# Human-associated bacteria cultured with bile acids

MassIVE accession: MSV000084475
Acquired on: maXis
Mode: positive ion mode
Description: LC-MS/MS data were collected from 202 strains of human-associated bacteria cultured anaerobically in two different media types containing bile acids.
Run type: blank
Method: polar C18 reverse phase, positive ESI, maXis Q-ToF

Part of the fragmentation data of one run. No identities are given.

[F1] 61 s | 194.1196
Ion m/z = 83.942; 86.977; 107.051; 108.054; 121.952; 131.973; 134.926; 135.046; 135.962; 136.115; 137.055; 137.179; 144.037; 150.110; 151.027; 156.931; 168.926; 169.943
norm. int. = 9; 9; 36; 10; 10; 10; 8; 100; 18; 9; 9; 5; 11; 9; 11; 6; 7; 8

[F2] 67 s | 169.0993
Ion m/z = 84.961; 86.018; 86.957; 88.958; 102.971; 105.930; 105.948; 106.077; 114.045; 120.023; 146.979
norm. int. = 100; 6; 11; 11; 17; 10; 6; 9; 9; 10; 8

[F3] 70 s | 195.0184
Ion m/z = 84.962; 96.090; 100.075; 107.050; 132.900; 134.009; 135.045; 136.048; 136.932; 149.943; 150.898; 154.078; 154.906; 164.987; 168.928; 170.942; 174.966; 183.033; 188.934; 190.965
norm. int. = 21; 8; 7; 52; 7; 8; 100; 28; 9; 9; 11; 6; 5; 11; 8; 8; 10; 6; 11; 6

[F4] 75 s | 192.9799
Ion m/z = 80.947; 81.946; 84.939; 84.960; 98.059; 107.050; 108.053; 116.971; 118.948; 128.937; 131.951; 132.006; 135.044; 150.908; 152.952; 159.991; 163.064; 175.048
norm. int. = 11; 8; 5; 5; 9; 63; 8; 8; 9; 8; 7; 4; 100; 11; 14; 8; 6; 6

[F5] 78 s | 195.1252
Ion m/z = 82.931; 84.960; 85.993; 98.060; 105.058; 107.049; 108.075; 128.965; 135.048; 136.054; 136.938; 141.959; 152.954; 154.947; 157.152; 158.972; 160.900; 162.920; 170.910; 170.968; 174.973; 186.940
norm. int. = 6; 17; 8; 13; 6; 42; 8; 6; 100; 7; 10; 9; 6; 6; 8; 6; 7; 6; 5; 6; 15; 6

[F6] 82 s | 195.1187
Ion m/z = 91.056; 107.049; 118.928; 124.097; 132.900; 134.893; 135.045; 140.965; 142.124; 150.031; 151.039; 152.928; 164.984; 167.127; 170.944; 183.008; 185.928; 188.926
norm. int. = 9; 43; 5; 7; 10; 6; 100; 8; 8; 8; 12; 8; 19; 9; 8; 10; 10; 9

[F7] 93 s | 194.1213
Ion m/z = 82.932; 83.945; 99.002; 107.052; 107.949; 108.053; 124.113; 132.905; 135.046; 153.089; 154.943; 157.923; 170.965
norm. int. = 12; 8; 11; 59; 8; 7; 7; 8; 100; 8; 12; 7; 11

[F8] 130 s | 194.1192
Ion m/z = 80.993; 83.943; 84.960; 88.989; 97.064; 98.956; 100.933; 107.050; 108.052; 110.064; 123.021; 129.949; 132.980; 134.013; 134.942; 135.045; 136.055; 158.928; 168.929; 178.919; 186.937; 188.936
norm. int. = 6; 6; 5; 7; 5; 6; 5; 15; 6; 9; 5; 5; 5; 6; 7; 100; 9; 7; 6; 13; 5; 6

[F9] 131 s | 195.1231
Ion m/z = 84.952; 107.049; 113.063; 116.965; 117.002; 125.058; 126.957; 135.046; 136.050; 136.937; 137.993; 156.961; 170.941; 174.879; 193.000
norm. int. = 6; 57; 7; 9; 3; 5; 5; 100; 12; 5; 5; 7; 5; 5; 6

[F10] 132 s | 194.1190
Ion m/z = 88.038; 96.994; 107.051; 108.050; 116.970; 132.907; 134.922; 135.045; 136.928; 138.028; 146.003; 152.926; 156.974; 160.910; 166.965; 168.935; 168.980; 169.136; 194.123
norm. int. = 5; 4; 77; 5; 5; 5; 7; 100; 11; 4; 7; 5; 6; 6; 7; 7; 4; 5; 11

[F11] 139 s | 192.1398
Ion m/z = 77.005; 84.961; 88.953; 98.976; 105.037; 105.073; 107.050; 107.957; 116.967; 118.043; 120.082; 123.091; 128.988; 132.930; 133.074; 135.045; 138.990; 139.982; 140.992; 174.039; 180.095; 186.939
norm. int. = 5; 5; 5; 5; 5; 15; 88; 5; 9; 8; 6; 4; 7; 6; 6; 100; 4; 6; 8; 4; 6; 4

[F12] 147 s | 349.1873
Ion m/z = 84.081; 100.972; 121.067; 123.090; 129.100; 137.022; 141.989; 153.005; 153.067; 157.111; 180.929; 200.112; 216.900; 225.053; 240.065; 250.836; 252.034; 271.877; 274.987; 304.863; 347.277; 349.183
norm. int. = 11; 10; 10; 8; 15; 9; 9; 8; 10; 8; 9; 13; 10; 10; 8; 9; 10; 9; 10; 10; 8; 100

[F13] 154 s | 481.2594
Ion m/z = 110.074; 136.076; 140.032; 194.934; 203.037; 216.033; 217.949; 270.800; 279.980; 286.892; 314.890; 319.936; 327.226; 385.888; 386.917; 396.384; 404.879; 408.193; 418.966; 461.197; 479.233; 481.261
norm. int. = 8; 9; 7; 7; 7; 7; 7; 8; 7; 9; 10; 7; 9; 13; 9; 9; 7; 11; 8; 7; 8; 100

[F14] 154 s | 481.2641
Ion m/z = 84.081; 128.954; 141.072; 142.067; 179.110; 185.954; 196.905; 210.922; 261.068; 267.939; 268.947; 296.912; 314.840; 339.013; 375.968; 380.156; 388.456; 391.898; 417.842; 430.344; 447.213; 481.263
norm. int. = 7; 7; 7; 8; 6; 9; 6; 7; 7; 8; 7; 10; 6; 7; 7; 6; 8; 8; 6; 7; 7; 100

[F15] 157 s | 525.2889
Ion m/z = 100.951; 174.989; 185.089; 238.945; 276.971; 294.159; 299.933; 302.091; 309.145; 313.092; 336.990; 344.819; 344.903; 365.076; 414.309; 414.699; 415.967; 419.188; 431.499; 480.207; 492.141; 525.291
norm. int. = 6; 9; 9; 12; 10; 6; 9; 7; 8; 8; 10; 7; 8; 8; 7; 7; 12; 9; 9; 11; 13; 100

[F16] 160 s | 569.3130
Ion m/z = 187.081; 217.063; 222.987; 260.893; 292.047; 306.901; 319.101; 350.854; 373.381; 375.053; 377.405; 402.395; 408.391; 426.116; 432.234; 436.270; 437.910; 447.930; 483.283; 484.419; 486.868; 569.315
norm. int. = 8; 6; 8; 9; 8; 6; 8; 6; 7; 8; 6; 9; 8; 6; 8; 6; 7; 8; 6; 10; 9; 100

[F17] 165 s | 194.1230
Ion m/z = 86.951; 90.977; 97.992; 98.026; 99.988; 107.049; 107.930; 108.029; 110.952; 121.005; 135.046; 146.046; 152.956
norm. int. = 5; 6; 4; 5; 6; 29; 5; 5; 5; 7; 100; 7; 11

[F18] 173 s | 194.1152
Ion m/z = 87.032; 92.902; 95.013; 106.040; 107.050; 121.089; 122.032; 122.064; 132.929; 134.941; 135.045; 136.048; 140.953; 142.991; 148.967; 148.993; 156.983; 186.930; 194.117
norm. int. = 7; 9; 11; 6; 66; 4; 8; 11; 9; 10; 100; 11; 6; 9; 14; 11; 11; 4; 24

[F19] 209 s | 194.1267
Ion m/z = 79.058; 83.074; 84.939; 96.014; 98.984; 107.052; 108.052; 112.993; 116.932; 118.065; 122.975; 133.004; 135.044; 135.095; 136.053; 136.952; 137.048; 154.960; 156.953; 161.932; 169.139; 184.087
norm. int. = 9; 6; 5; 14; 7; 32; 18; 14; 6; 8; 9; 10; 100; 9; 9; 8; 12; 7; 8; 6; 6; 8

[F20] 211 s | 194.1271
Ion m/z = 77.040; 84.960; 89.041; 95.051; 97.992; 98.060; 105.048; 106.000; 107.050; 109.056; 112.921; 123.095; 124.113; 131.004; 132.931; 133.067; 134.068; 135.045; 140.959; 148.070; 176.106; 186.901
norm. int. = 4; 11; 4; 8; 3; 4; 6; 5; 41; 7; 4; 5; 5; 4; 8; 5; 3; 100; 4; 4; 4; 3

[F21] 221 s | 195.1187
Ion m/z = 82.935; 84.961; 85.948; 92.904; 98.975; 107.050; 124.113; 131.005; 134.950; 135.046; 136.043; 146.972; 154.889; 157.034; 172.962; 189.048; 190.963; 195.116
norm. int. = 8; 23; 6; 5; 7; 68; 15; 6; 6; 100; 8; 8; 5; 7; 5; 7; 6; 5

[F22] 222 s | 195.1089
Ion m/z = 79.056; 82.981; 84.960; 94.065; 107.050; 108.030; 109.080; 111.950; 118.927; 124.995; 126.974; 135.045; 138.951; 159.014; 170.963; 175.045; 175.946; 180.097; 188.976; 192.899
norm. int. = 11; 10; 15; 10; 100; 6; 10; 13; 7; 5; 7; 96; 8; 7; 9; 8; 12; 7; 13; 12

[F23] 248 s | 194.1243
Ion m/z = 104.030; 107.051; 108.054; 108.851; 109.056; 109.074; 128.061; 132.932; 135.046; 136.939; 141.140; 144.930; 152.059; 152.893; 154.968
norm. int. = 4; 39; 4; 5; 4; 3; 7; 6; 100; 6; 5; 3; 5; 4; 5

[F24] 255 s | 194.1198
Ion m/z = 77.039; 84.961; 92.062; 95.050; 96.940; 96.996; 97.995; 107.050; 108.050; 115.005; 135.045; 136.054; 141.027; 143.049; 143.935; 149.121; 151.113; 153.100; 155.972; 157.106; 165.934; 194.116
norm. int. = 10; 10; 6; 4; 3; 6; 6; 100; 4; 4; 96; 5; 5; 7; 10; 8; 5; 4; 3; 3; 5; 6

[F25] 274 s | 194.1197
Ion m/z = 83.980; 84.963; 107.051; 108.055; 118.911; 118.946; 126.029; 135.045; 135.092; 136.048; 138.921; 161.924; 188.983; 194.116
norm. int. = 8; 8; 100; 5; 10; 5; 7; 64; 7; 21; 10; 7; 9; 6

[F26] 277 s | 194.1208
Ion m/z = 94.066; 107.050; 109.063; 135.045; 136.047; 148.033; 149.106; 153.025; 154.893; 157.987; 174.999; 194.119
norm. int. = 5; 74; 6; 100; 12; 5; 6; 6; 5; 9; 4; 5

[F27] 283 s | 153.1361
Ion m/z = 87.996; 92.052; 95.023; 96.082; 110.072; 111.058; 125.108; 133.015; 145.031
norm. int. = 95; 100; 65; 69; 75; 65; 67; 47; 85

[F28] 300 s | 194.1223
Ion m/z = 79.058; 107.050; 135.046; 150.101; 151.027; 153.137; 167.921; 187.963; 194.119
norm. int. = 9; 37; 100; 8; 10; 10; 8; 7; 20

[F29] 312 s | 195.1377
Ion m/z = 91.052; 98.059; 107.051; 108.054; 121.953; 125.984; 128.952; 131.001; 135.045; 138.961; 139.037; 151.067; 154.926; 158.996; 166.089; 180.930
norm. int. = 4; 8; 28; 10; 4; 4; 5; 7; 100; 4; 4; 8; 4; 5; 6; 7

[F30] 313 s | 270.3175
Ion m/z = 80.947; 98.988; 100.086; 102.129; 119.087; 134.926; 150.943; 152.850; 156.963; 157.023; 158.189; 175.897; 186.224; 187.232; 202.893; 215.057; 227.942; 240.236; 248.962; 250.941; 265.115; 270.314
norm. int. = 7; 9; 10; 8; 6; 6; 7; 7; 8; 9; 6; 8; 100; 14; 8; 6; 13; 5; 9; 6; 7; 75

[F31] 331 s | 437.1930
Ion m/z = 84.082; 140.972; 158.019; 162.920; 166.943; 176.897; 186.008; 202.919; 207.132; 214.879; 233.173; 256.878; 292.006; 303.121; 366.849; 391.890; 437.195
norm. int. = 6; 5; 10; 6; 8; 4; 6; 8; 7; 8; 7; 5; 5; 4; 5; 5; 100

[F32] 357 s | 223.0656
Ion m/z = 75.027; 84.960; 91.059; 116.946; 130.930; 131.011; 132.006; 159.094; 163.083; 169.034; 176.977; 177.964; 182.963; 191.001; 191.089; 191.998; 196.980; 207.036; 209.013; 211.007
norm. int. = 14; 18; 21; 14; 17; 18; 14; 17; 17; 14; 21; 19; 18; 77; 11; 23; 15; 69; 100; 41

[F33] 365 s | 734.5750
Ion m/z = 90.977; 135.007; 158.968; 184.076; 185.080; 190.927; 197.210; 226.953; 264.271; 316.893; 324.890; 324.931; 378.919; 413.028; 418.934; 470.832; 502.845; 514.860; 532.037; 581.852; 582.776; 638.976
norm. int. = 7; 8; 8; 100; 11; 6; 5; 5; 7; 11; 6; 5; 8; 5; 5; 6; 6; 5; 8; 6; 5; 5

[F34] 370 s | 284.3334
Ion m/z = 80.948; 85.103; 90.983; 95.089; 108.092; 110.999; 128.957; 129.012; 180.111; 189.045; 201.113; 284.333
norm. int. = 7; 7; 7; 12; 11; 9; 9; 11; 11; 8; 10; 100

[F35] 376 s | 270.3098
Ion m/z = 93.068; 144.934; 149.098; 186.219; 200.899; 203.038; 218.102; 247.056
norm. int. = 46; 54; 46; 100; 57; 49; 59; 54

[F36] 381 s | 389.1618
Ion m/z = 89.024; 91.055; 139.118; 211.023; 212.019; 229.034; 232.058; 247.047; 249.048; 269.044; 287.055; 288.058; 289.054; 305.067; 312.150; 323.079; 324.083; 325.083; 326.270; 329.086; 347.113; 347.217
norm. int. = 9; 30; 11; 36; 9; 34; 8; 100; 18; 10; 59; 23; 13; 9; 10; 28; 17; 11; 9; 13; 9; 11

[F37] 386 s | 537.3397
Ion m/z = 82.053; 128.955; 184.890; 196.019; 200.956; 226.863; 252.931; 259.118; 264.274; 267.093; 268.979; 282.276; 287.148; 304.847; 343.144; 377.249; 432.950; 535.371; 537.344
norm. int. = 7; 15; 4; 5; 12; 3; 4; 4; 4; 4; 4; 3; 6; 3; 3; 6; 5; 5; 100

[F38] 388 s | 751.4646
Ion m/z = 90.976; 126.054; 144.065; 147.987; 163.061; 184.074; 185.049; 185.079; 186.075; 206.131; 264.276; 282.278; 305.045; 549.191; 573.407; 607.555; 614.545; 618.622; 630.611; 632.631; 697.483; 703.344
norm. int. = 9; 9; 11; 12; 12; 100; 13; 18; 40; 9; 15; 9; 9; 9; 10; 12; 9; 10; 11; 13; 11; 11

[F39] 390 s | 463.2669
Ion m/z = 83.051; 90.975; 120.989; 128.955; 184.881; 194.935; 203.146; 208.133; 221.079; 273.022; 291.174; 303.235; 360.232; 402.796; 408.823; 415.894; 440.849; 460.349; 461.322; 463.263
norm. int. = 7; 5; 8; 19; 7; 4; 6; 6; 9; 7; 9; 6; 5; 6; 4; 5; 5; 8; 6; 100

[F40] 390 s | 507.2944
Ion m/z = 80.950; 100.085; 123.079; 135.001; 151.072; 157.045; 159.140; 171.061; 184.888; 186.922; 240.123; 254.875; 264.926; 346.773; 409.102; 437.190; 446.180; 448.006; 473.243; 504.297; 505.330; 507.297
norm. int. = 11; 10; 13; 12; 9; 12; 10; 14; 22; 8; 12; 7; 7; 9; 12; 8; 7; 8; 9; 12; 12; 100

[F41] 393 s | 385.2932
Ion m/z = 142.119; 207.036; 223.065; 225.045; 226.047; 227.022; 237.287; 247.124; 249.222; 265.022; 281.051; 281.270; 283.031; 299.063; 383.275; 385.293
norm. int. = 3; 19; 26; 46; 2; 2; 2; 3; 5; 3; 14; 3; 9; 21; 3; 100

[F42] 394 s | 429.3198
Ion m/z = 90.976; 121.033; 128.953; 158.965; 173.041; 185.887; 211.065; 226.951; 255.060; 256.240; 261.134; 324.343; 356.297; 362.967; 371.238; 374.341; 425.652; 426.477; 427.297; 429.318
norm. int. = 20; 5; 4; 13; 2; 2; 2; 7; 3; 3; 3; 5; 3; 4; 2; 2; 2; 3; 3; 100

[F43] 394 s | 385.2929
Ion m/z = 128.951; 149.047; 207.034; 215.068; 223.062; 225.043; 226.911; 227.023; 229.009; 233.156; 259.143; 265.023; 267.004; 269.983; 273.158; 281.050; 283.032; 285.126; 299.065; 300.057; 322.078; 385.292
norm. int. = 3; 15; 3; 5; 30; 39; 5; 15; 4; 5; 5; 5; 3; 5; 4; 4; 8; 4; 31; 4; 7; 100

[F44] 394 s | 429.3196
Ion m/z = 90.980; 123.081; 144.996; 158.965; 226.951; 280.106; 286.142; 309.284; 311.081; 311.302; 319.119; 390.176; 392.290; 427.297; 429.320
norm. int. = 11; 3; 4; 12; 10; 3; 2; 2; 3; 2; 2; 2; 2; 3; 100

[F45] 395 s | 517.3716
Ion m/z = 128.953; 148.950; 171.044; 176.070; 217.032; 220.138; 252.882; 261.145; 268.266; 299.143; 317.195; 333.078; 344.036; 350.199; 361.049; 449.180; 459.343; 460.340; 463.260; 473.305; 515.361; 517.372
norm. int. = 7; 6; 7; 7; 8; 8; 10; 7; 8; 6; 8; 7; 7; 10; 7; 8; 9; 9; 7; 10; 9; 100

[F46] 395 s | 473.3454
Ion m/z = 90.977; 109.072; 196.908; 200.954; 226.955; 227.206; 255.967; 266.985; 283.267; 323.128; 370.036; 393.320; 410.202; 416.306; 470.268; 473.347
norm. int. = 2; 3; 4; 16; 4; 4; 3; 3; 2; 3; 5; 3; 3; 2; 3; 100

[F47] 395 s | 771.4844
Ion m/z = 90.977; 104.109; 113.140; 124.997; 151.006; 161.095; 184.074; 226.951; 264.922; 320.874; 341.298; 354.895; 362.930; 432.856; 444.214; 465.096; 503.501; 566.539; 732.973; 767.537; 768.512; 771.493
norm. int. = 5; 7; 7; 8; 7; 5; 100; 32; 5; 5; 6; 5; 6; 7; 6; 6; 5; 5; 5; 8; 7; 20

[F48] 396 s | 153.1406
Ion m/z = 97.080; 98.087; 98.899; 111.092; 125.009; 125.112; 134.094; 153.139
norm. int. = 13; 9; 6; 9; 8; 11; 11; 100

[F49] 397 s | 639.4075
Ion m/z = 91.977; 181.084; 200.944; 226.963; 227.954; 242.941; 262.862; 282.278; 283.278; 301.215; 302.892; 342.258; 363.267; 371.142; 375.197; 524.300; 538.188; 538.547; 603.032; 621.180; 637.110; 639.405
norm. int. = 7; 7; 6; 11; 7; 7; 9; 7; 12; 6; 8; 8; 5; 7; 8; 5; 5; 6; 6; 7; 11; 100

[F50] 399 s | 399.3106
Ion m/z = 109.103; 128.957; 149.022; 175.955; 184.069; 210.124; 242.124; 262.870; 284.846; 287.123; 381.288; 396.437; 396.977; 397.337; 399.305
norm. int. = 10; 10; 5; 9; 9; 4; 10; 6; 6; 9; 9; 12; 5; 7; 100

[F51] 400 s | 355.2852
Ion m/z = 86.092; 91.027; 91.049; 96.993; 102.046; 107.083; 119.053; 133.068; 149.066; 158.970; 159.087; 179.875; 184.071; 193.112; 200.951; 225.135; 230.871; 274.226; 286.142; 298.281; 336.296; 355.285
norm. int. = 5; 7; 5; 11; 10; 10; 6; 19; 6; 8; 7; 13; 8; 7; 7; 8; 6; 8; 8; 9; 6; 100

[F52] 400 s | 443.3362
Ion m/z = 80.950; 177.098; 184.207; 215.090; 226.952; 277.075; 290.906; 309.023; 311.115; 331.117; 359.227; 441.313; 441.496; 443.334
norm. int. = 5; 10; 5; 4; 5; 5; 6; 4; 6; 5; 6; 10; 4; 100

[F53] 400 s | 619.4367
Ion m/z = 125.992; 188.008; 193.118; 227.929; 264.267; 274.933; 279.155; 289.945; 290.929; 328.021; 331.954; 373.964; 393.967; 413.978; 415.979; 455.987; 475.983; 477.991; 540.007; 541.007; 558.016; 619.438
norm. int. = 8; 6; 6; 6; 7; 5; 5; 5; 6; 7; 6; 10; 29; 15; 8; 9; 10; 25; 100; 14; 13; 63

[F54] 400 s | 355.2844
Ion m/z = 77.007; 80.949; 82.946; 83.085; 86.098; 101.047; 113.043; 115.059; 119.052; 129.074; 131.053; 137.065; 147.066; 182.900; 184.891; 185.138; 211.155; 227.082; 237.075; 268.145; 353.275; 355.283
norm. int. = 5; 4; 5; 5; 5; 5; 5; 7; 4; 5; 4; 9; 4; 6; 6; 5; 4; 4; 4; 4; 5; 100

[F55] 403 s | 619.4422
Ion m/z = 81.073; 129.966; 167.016; 204.975; 311.952; 332.952; 336.955; 351.954; 353.959; 393.973; 413.972; 415.940; 415.973; 455.986; 457.971; 475.992; 477.987; 540.009; 558.013; 602.045; 613.458; 619.441
norm. int. = 7; 7; 7; 9; 7; 8; 9; 13; 14; 27; 23; 7; 18; 21; 9; 45; 21; 100; 15; 7; 7; 76

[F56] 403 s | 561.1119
Ion m/z = 123.081; 164.915; 184.889; 200.955; 222.871; 223.918; 244.865; 316.155; 329.215; 333.156; 365.164; 367.332; 427.297; 436.917; 472.129; 515.202; 528.260; 534.203; 558.319; 558.362; 559.526; 561.113
norm. int. = 18; 12; 18; 13; 12; 10; 20; 16; 13; 15; 11; 12; 10; 11; 10; 11; 13; 10; 11; 12; 32; 100

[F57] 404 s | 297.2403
Ion m/z = 83.087; 85.093; 90.978; 91.982; 123.080; 137.133; 184.212; 184.891; 185.900; 211.169; 256.160; 295.195; 297.242
norm. int. = 9; 12; 100; 11; 5; 9; 11; 40; 4; 6; 9; 10; 21

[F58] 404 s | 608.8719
Ion m/z = 144.931; 158.966; 165.087; 192.077; 200.953; 226.949; 239.124; 325.803; 337.205; 349.922; 377.115; 386.776; 409.206; 421.176; 475.252; 477.027; 526.222; 580.608; 605.306; 605.428; 605.712; 606.434
norm. int. = 5; 6; 6; 6; 100; 10; 5; 5; 7; 5; 5; 5; 8; 8; 9; 5; 5; 5; 10; 30; 5; 10

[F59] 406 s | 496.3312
Ion m/z = 90.977; 128.949; 158.965; 165.093; 177.012; 184.884; 226.953; 239.247; 244.852; 261.154; 346.793; 354.321; 355.297; 359.107; 359.210; 424.276; 425.169; 435.219; 436.281; 448.181; 455.212; 496.330
norm. int. = 25; 5; 33; 7; 5; 6; 100; 9; 6; 6; 6; 4; 7; 4; 4; 6; 5; 4; 7; 4; 6; 19

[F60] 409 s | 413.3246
Ion m/z = 171.007; 179.066; 184.887; 239.100; 242.278; 264.266; 292.146; 299.231; 301.103; 345.228; 357.246; 367.273; 372.171; 410.347; 411.300; 413.324
norm. int. = 7; 8; 7; 7; 4; 10; 5; 7; 6; 7; 7; 10; 12; 9; 8; 100

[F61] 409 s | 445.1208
Ion m/z = 91.057; 128.952; 148.086; 184.890; 207.029; 208.167; 217.126; 241.096; 257.121; 265.088; 286.016; 313.225; 340.318; 341.010; 343.010; 344.018; 359.029; 385.274; 425.297; 441.181; 443.169; 443.334
norm. int. = 6; 8; 9; 12; 9; 10; 5; 6; 7; 5; 6; 5; 8; 8; 6; 9; 21; 6; 7; 6; 5; 100

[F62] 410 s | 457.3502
Ion m/z = 132.993; 133.065; 184.893; 189.018; 189.147; 230.252; 235.083; 241.238; 252.872; 322.152; 331.152; 333.090; 359.049; 391.227; 455.263; 455.338; 457.354
norm. int. = 5; 6; 14; 6; 6; 6; 7; 9; 10; 6; 6; 6; 3; 4; 7; 7; 100

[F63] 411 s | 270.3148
Ion m/z = 86.063; 91.056; 111.085; 148.092; 171.065; 184.208; 186.221; 187.218; 189.115; 225.123; 229.151; 241.091; 268.266; 270.318
norm. int. = 9; 6; 7; 5; 6; 7; 28; 5; 5; 6; 5; 6; 6; 100
